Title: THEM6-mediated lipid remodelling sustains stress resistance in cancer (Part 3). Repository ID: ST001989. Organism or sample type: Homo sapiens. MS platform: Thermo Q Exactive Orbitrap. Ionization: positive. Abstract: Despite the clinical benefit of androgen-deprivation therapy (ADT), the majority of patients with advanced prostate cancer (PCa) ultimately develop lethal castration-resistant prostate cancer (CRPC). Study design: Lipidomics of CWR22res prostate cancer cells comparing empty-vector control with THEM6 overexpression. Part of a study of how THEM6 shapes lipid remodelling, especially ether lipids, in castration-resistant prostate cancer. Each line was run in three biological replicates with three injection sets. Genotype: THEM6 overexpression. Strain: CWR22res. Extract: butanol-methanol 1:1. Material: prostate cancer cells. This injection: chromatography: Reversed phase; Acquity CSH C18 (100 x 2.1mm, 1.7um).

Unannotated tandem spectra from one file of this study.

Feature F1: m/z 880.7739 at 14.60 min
(63.6248,11%) | (65.4270,11%) | (67.2022,9%) | (67.6951,10%) | (91.2934,20%) | (92.5174,9%) | (623.5009,100%) | (640.4996,15%)

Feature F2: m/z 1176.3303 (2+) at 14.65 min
(192.8136,23%) | (202.7642,24%) | (224.4412,23%) | (285.0096,32%) | (299.0615,44%) | (334.5717,30%) | (355.0693,100%) | (356.0694,54%) | (359.0269,71%) | (360.0245,46%) | (429.0903,48%) | (777.5123,35%) | (987.7019,40%)

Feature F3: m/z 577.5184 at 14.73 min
(246.8895,34%) | (309.9614,37%) | (447.3441,31%) | (447.4237,35%) | (505.4029,33%) | (577.5173,100%)

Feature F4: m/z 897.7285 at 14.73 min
(75.0200,72%) | (75.9611,80%) | (86.0073,74%) | (237.9875,82%) | (373.8077,84%) | (745.7410,100%) | (866.3672,88%)

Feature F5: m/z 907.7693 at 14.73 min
(74.0962,26%) | (94.0107,10%) | (136.8448,9%) | (282.0595,9%) | (420.1933,9%) | (450.8865,10%) | (450.9461,9%) | (473.1601,9%) | (561.8171,11%) | (607.5436,11%) | (638.1754,11%) | (907.7708,100%)

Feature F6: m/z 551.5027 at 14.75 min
(71.0859,16%) | (136.0544,14%) | (255.0364,16%) | (441.0792,16%) | (551.5013,100%)

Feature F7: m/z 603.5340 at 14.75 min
(51.9742,27%) | (151.8667,31%) | (217.1352,31%) | (332.9985,34%) | (603.5277,100%)

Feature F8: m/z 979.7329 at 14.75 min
(92.1305,10%) | (129.8554,10%) | (164.8356,12%) | (445.4591,12%) | (473.2874,12%) | (474.1099,12%) | (641.0795,13%) | (881.7552,100%)

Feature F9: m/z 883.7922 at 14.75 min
(71.0855,26%) | (85.1014,32%) | (122.9844,36%) | (295.2381,28%) | (297.2448,34%) | (538.5264,39%) | (625.5175,43%) | (626.5176,100%) | (634.2670,36%) | (822.4409,35%)

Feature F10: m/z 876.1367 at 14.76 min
(95.0851,3%) | (265.2516,6%) | (577.5172,100%) | (603.5327,48%)

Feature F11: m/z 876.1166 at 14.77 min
(95.0852,3%) | (265.2522,4%) | (577.5176,100%) | (603.5335,43%)

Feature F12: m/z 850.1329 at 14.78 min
(95.0855,4%) | (239.2365,5%) | (549.4898,4%) | (551.5023,58%) | (577.5173,100%)

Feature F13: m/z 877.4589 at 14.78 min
(81.0697,3%) | (83.0854,4%) | (95.0853,4%) | (109.1011,3%) | (265.2514,7%) | (266.2546,3%) | (576.5081,3%) | (577.5175,48%) | (578.5208,100%) | (603.5330,21%) | (604.5364,47%)

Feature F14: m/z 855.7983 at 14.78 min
(95.0773,40%) | (95.0832,38%) | (137.8776,17%) | (174.0270,18%) | (250.1656,21%) | (551.5015,28%) | (573.4890,55%) | (577.5190,56%) | (599.4957,100%) | (624.4676,22%) | (738.8381,21%)

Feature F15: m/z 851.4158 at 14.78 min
(71.0855,3%) | (81.0697,3%) | (83.0852,4%) | (95.0852,4%) | (239.2359,7%) | (265.2514,4%) | (550.4905,6%) | (551.5021,29%) | (552.5051,58%) | (577.5172,45%) | (578.5209,100%) | (580.5338,5%)

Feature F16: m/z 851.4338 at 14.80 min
(71.0856,3%) | (81.0696,4%) | (83.0853,4%) | (95.0851,5%) | (239.2364,6%) | (549.4828,4%) | (550.4910,7%) | (551.5018,29%) | (552.5054,50%) | (577.5172,43%) | (578.5208,100%) | (580.5369,5%)

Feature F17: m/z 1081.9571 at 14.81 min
(82.0399,11%) | (124.1571,10%) | (161.0046,11%) | (166.0119,11%) | (184.0730,100%) | (653.1033,12%) | (737.3279,15%) | (885.9572,14%)

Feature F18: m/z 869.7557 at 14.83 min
(61.9225,5%) | (641.7940,8%) | (668.6387,9%) | (869.7537,100%)

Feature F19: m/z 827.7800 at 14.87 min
(59.0565,20%) | (240.7967,26%) | (328.7230,32%) | (487.5582,29%) | (552.5084,44%) | (553.5093,100%) | (554.5109,71%)

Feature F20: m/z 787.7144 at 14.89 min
(65.0822,12%) | (86.0792,13%) | (129.1330,15%) | (505.9022,17%) | (578.6157,20%) | (787.7102,100%)

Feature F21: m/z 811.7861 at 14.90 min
(71.0855,25%) | (97.1156,22%) | (125.0081,24%) | (139.0714,26%) | (140.8609,25%) | (190.1371,27%) | (195.9283,25%) | (225.2369,26%) | (254.2414,26%) | (300.7047,30%) | (409.0543,26%) | (466.5079,29%) | (523.6585,31%) | (537.5077,79%) | (538.5103,100%) | (539.5279,35%) | (693.4166,35%) | (731.8814,28%)

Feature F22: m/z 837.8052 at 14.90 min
(85.1009,94%) | (249.9913,92%) | (366.0014,95%) | (439.1755,100%)

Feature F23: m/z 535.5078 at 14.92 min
(56.0634,83%) | (89.9603,99%) | (104.9975,79%) | (137.9871,97%) | (159.9956,98%) | (165.0206,89%) | (369.8509,96%) | (385.1087,100%)

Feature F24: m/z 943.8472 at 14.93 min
(87.9120,57%) | (96.8944,71%) | (120.9442,72%) | (130.9059,68%) | (135.0039,62%) | (268.6989,82%) | (279.3011,88%) | (411.0164,81%) | (645.6043,83%) | (670.9293,100%)

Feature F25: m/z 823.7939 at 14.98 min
(71.0855,76%) | (85.1007,33%) | (112.9563,37%) | (120.0064,38%) | (151.1045,39%) | (199.8456,44%) | (263.8733,34%) | (308.8464,45%) | (393.1792,60%) | (514.0230,36%) | (530.2794,39%) | (564.5415,100%)

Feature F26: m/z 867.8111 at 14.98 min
(198.9760,80%) | (212.0590,92%) | (418.2790,88%) | (516.7657,100%) | (631.1790,97%)

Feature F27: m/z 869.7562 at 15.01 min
(195.8475,22%) | (247.8213,23%) | (380.6941,24%) | (509.9891,23%) | (700.3918,26%) | (869.7465,100%)

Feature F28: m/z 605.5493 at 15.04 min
(65.6346,48%) | (72.3967,40%) | (83.2017,49%) | (91.2934,100%) | (105.6789,53%) | (124.5933,54%) | (605.5473,83%)

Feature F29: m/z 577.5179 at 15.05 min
(63.0098,81%) | (115.8684,83%) | (122.0359,91%) | (240.0724,100%)

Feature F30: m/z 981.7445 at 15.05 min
(82.0880,12%) | (125.9418,12%) | (132.9416,14%) | (268.1226,15%) | (451.9021,13%) | (883.7732,100%) | (895.1410,15%)

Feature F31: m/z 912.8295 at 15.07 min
(71.0855,50%) | (85.1012,100%) | (147.9568,64%) | (368.9135,70%) | (431.2127,74%) | (492.0926,79%) | (525.3450,70%) | (563.5363,93%) | (588.8998,74%) | (653.5511,84%) | (676.5083,80%)

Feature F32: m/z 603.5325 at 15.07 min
(56.9195,46%) | (232.2045,58%) | (599.9039,60%) | (603.5259,100%)

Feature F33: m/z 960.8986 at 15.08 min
(74.0963,100%) | (370.1261,37%) | (561.5892,40%) | (593.8385,38%)

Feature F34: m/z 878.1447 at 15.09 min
(83.0852,5%) | (95.0854,6%) | (97.1006,4%) | (239.2361,5%) | (551.5019,7%) | (577.5173,100%) | (579.5334,86%) | (605.5490,93%)

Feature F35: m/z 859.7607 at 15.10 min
(60.9310,30%) | (87.0505,30%) | (140.1501,35%) | (734.2298,40%) | (859.7511,100%)

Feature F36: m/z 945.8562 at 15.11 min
(66.4383,66%) | (67.8813,70%) | (75.3547,68%) | (95.3631,78%) | (95.4121,73%) | (100.4320,74%) | (104.4796,74%) | (108.3675,85%) | (119.0187,67%) | (242.4435,78%) | (295.3748,100%)

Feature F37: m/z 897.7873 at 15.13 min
(83.9383,7%) | (342.1753,10%) | (486.4884,9%) | (887.1171,10%) | (897.7830,100%)

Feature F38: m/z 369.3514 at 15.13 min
(76.8942,18%) | (131.0228,25%) | (137.1785,19%) | (161.1320,27%) | (169.1189,18%) | (170.2009,24%) | (184.1863,19%) | (240.8846,20%) | (257.7194,22%) | (325.8157,22%) | (328.0911,24%) | (369.3475,100%)

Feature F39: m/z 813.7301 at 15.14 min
(105.0338,16%) | (136.1778,18%) | (286.8652,18%) | (313.1516,21%) | (688.3308,21%) | (810.7210,24%) | (811.3329,24%) | (813.7267,100%)

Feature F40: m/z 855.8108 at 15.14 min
(395.7284,23%) | (552.5079,36%) | (553.5096,55%) | (554.5106,46%) | (580.5364,62%) | (581.5389,100%) | (582.5410,73%)

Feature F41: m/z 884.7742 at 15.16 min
(149.0949,7%) | (842.0493,8%) | (847.8704,8%) | (884.7768,100%)

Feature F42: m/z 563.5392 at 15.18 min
(57.0340,19%) | (57.0701,52%) | (69.0700,22%) | (71.0854,47%) | (83.0854,42%) | (85.1009,24%) | (97.1007,28%) | (110.9322,25%) | (304.9694,21%) | (356.7760,23%) | (563.5410,100%)

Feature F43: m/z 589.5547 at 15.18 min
(81.9617,68%) | (88.1096,78%) | (155.0758,85%) | (188.1216,100%) | (239.9982,83%) | (243.9244,94%)

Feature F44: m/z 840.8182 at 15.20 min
(71.0855,39%) | (85.1011,33%) | (149.1613,28%) | (157.0818,30%) | (237.1430,26%) | (359.3139,28%) | (540.5349,45%) | (565.5436,69%) | (566.5421,100%) | (567.5516,64%)

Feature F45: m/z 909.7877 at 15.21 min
(213.9037,45%) | (225.0018,51%) | (233.9133,51%) | (421.7482,56%) | (445.2029,55%) | (786.2612,52%) | (841.7507,56%) | (909.7784,100%)

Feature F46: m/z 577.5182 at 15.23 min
(56.9019,72%) | (90.0349,73%) | (132.0843,100%) | (192.1726,88%) | (273.0502,81%) | (421.9377,83%) | (506.9115,97%) | (522.5580,91%) | (577.5198,100%)

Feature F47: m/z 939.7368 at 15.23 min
(65.9869,15%) | (71.0850,15%) | (93.0959,16%) | (106.1092,16%) | (337.3291,18%) | (493.2433,21%) | (562.2023,24%) | (841.7629,100%)

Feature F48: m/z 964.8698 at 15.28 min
(85.1008,38%) | (154.9188,39%) | (187.8855,34%) | (287.9375,36%) | (315.7942,37%) | (334.7132,39%) | (426.9297,39%) | (528.4728,44%) | (619.5970,100%) | (946.2444,46%)

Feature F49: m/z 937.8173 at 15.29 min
(68.0588,6%) | (133.0189,8%) | (133.1765,8%) | (602.2651,10%) | (627.5277,11%) | (729.1044,9%) | (832.1940,9%) | (937.8168,100%)

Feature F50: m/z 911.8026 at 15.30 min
(91.2936,14%) | (95.3658,7%) | (118.6143,7%) | (208.5505,8%) | (307.1814,7%) | (911.8004,100%)

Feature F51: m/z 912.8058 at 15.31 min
(66.0087,5%) | (201.0943,6%) | (375.2089,7%) | (488.8583,6%) | (627.5296,21%) | (912.8031,100%)

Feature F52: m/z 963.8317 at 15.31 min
(89.0734,11%) | (220.8978,13%) | (252.9103,15%) | (380.0682,14%) | (424.2804,13%) | (490.9400,16%) | (963.8340,100%)

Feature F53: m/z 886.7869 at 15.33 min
(69.9327,6%) | (101.9303,8%) | (130.1460,7%) | (421.4865,7%) | (601.5165,11%) | (602.5147,14%) | (821.9503,8%) | (886.7894,100%)

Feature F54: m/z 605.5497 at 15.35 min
(51.2348,63%) | (59.7081,73%) | (62.1891,73%) | (64.4207,78%) | (77.2235,80%) | (79.4054,87%) | (79.6390,73%) | (173.4509,90%) | (179.3156,83%) | (180.2573,84%) | (197.7020,90%) | (275.5879,84%) | (290.4602,100%) | (318.6904,93%)

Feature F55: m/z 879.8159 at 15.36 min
(85.0113,25%) | (159.0966,34%) | (223.1384,29%) | (578.5211,54%) | (579.5321,43%) | (580.5273,65%) | (603.8731,34%) | (605.5531,45%) | (606.5508,100%) | (634.5770,37%)

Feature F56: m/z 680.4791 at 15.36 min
(120.0225,21%) | (300.3640,23%) | (303.8552,25%) | (538.0411,25%) | (551.3287,45%) | (607.3923,100%) | (663.4469,75%)

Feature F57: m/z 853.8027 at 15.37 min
(120.9228,14%) | (208.1877,21%) | (208.7780,16%) | (263.8979,15%) | (551.4991,37%) | (552.5060,54%) | (579.5360,62%) | (580.5345,100%) | (611.7010,18%) | (812.7442,22%)

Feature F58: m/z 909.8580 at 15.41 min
(120.8813,29%) | (149.8922,31%) | (400.0298,43%) | (607.5514,100%) | (608.5580,89%) | (609.5690,54%) | (636.5784,37%)

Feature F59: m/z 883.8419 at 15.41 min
(65.9565,30%) | (247.9269,46%) | (581.5388,100%) | (582.5384,56%) | (646.3826,51%)

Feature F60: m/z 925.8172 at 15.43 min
(71.3626,16%) | (83.1189,20%) | (150.8139,20%) | (180.7107,20%) | (193.6961,21%) | (925.8209,100%)

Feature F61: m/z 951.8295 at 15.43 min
(85.9820,23%) | (141.1446,19%) | (158.8905,18%) | (655.9027,21%) | (820.1447,22%) | (911.5461,25%) | (951.8290,100%)

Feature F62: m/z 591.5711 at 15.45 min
(57.0343,47%) | (57.0701,69%) | (71.0858,94%) | (85.1012,57%) | (103.9993,60%) | (327.1360,70%) | (472.9953,85%) | (591.5696,100%)

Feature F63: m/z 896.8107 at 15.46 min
(356.9168,7%) | (594.5518,10%) | (595.5542,19%) | (623.5820,8%) | (768.1935,8%) | (896.8080,100%)

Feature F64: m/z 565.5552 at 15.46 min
(57.0335,36%) | (57.0700,97%) | (71.0854,87%) | (85.1008,76%) | (224.7524,35%) | (263.8330,28%) | (308.2282,32%) | (565.5502,100%)

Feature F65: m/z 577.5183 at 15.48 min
(135.9164,66%) | (148.8119,70%) | (180.8240,64%) | (295.2578,89%) | (325.3308,100%) | (465.8107,76%)

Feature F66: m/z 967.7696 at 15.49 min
(70.0846,15%) | (106.1360,15%) | (180.1204,17%) | (240.2757,18%) | (445.4740,18%) | (659.2809,20%) | (773.9286,21%) | (869.7857,100%) | (879.4036,20%)

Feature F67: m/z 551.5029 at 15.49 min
(55.0047,29%) | (142.8540,39%) | (351.8362,44%) | (532.2555,42%) | (551.5037,100%)

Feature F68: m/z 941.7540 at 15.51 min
(107.9544,33%) | (182.1108,29%) | (200.0345,31%) | (223.1953,29%) | (785.2534,34%) | (843.7689,100%) | (908.6040,33%)

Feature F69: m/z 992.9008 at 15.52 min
(82.9987,28%) | (123.1553,24%) | (644.0538,31%) | (647.6273,100%)

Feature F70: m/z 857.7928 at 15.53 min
(108.9990,10%) | (474.1873,10%) | (496.1016,10%) | (525.9416,10%) | (567.8608,10%) | (606.4343,13%) | (857.7903,100%)

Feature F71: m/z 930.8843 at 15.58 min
(71.0402,56%) | (120.9984,70%) | (300.9289,73%) | (385.7900,76%) | (445.1177,87%) | (499.9473,76%) | (730.5374,100%)

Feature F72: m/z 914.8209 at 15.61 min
(85.0990,18%) | (190.0778,15%) | (314.8211,17%) | (586.7121,17%) | (636.5953,16%) | (646.8069,15%) | (914.8160,100%)

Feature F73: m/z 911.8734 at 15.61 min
(121.9506,28%) | (169.8206,34%) | (465.0761,31%) | (562.2148,34%) | (582.5420,47%) | (608.5612,36%) | (609.5660,100%) | (610.5696,68%) | (637.5946,83%) | (638.6035,68%)

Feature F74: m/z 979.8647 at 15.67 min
(87.9881,14%) | (114.8938,14%) | (141.9849,12%) | (395.4520,15%) | (519.9764,15%) | (639.4860,16%) | (932.6558,16%) | (979.8619,100%)
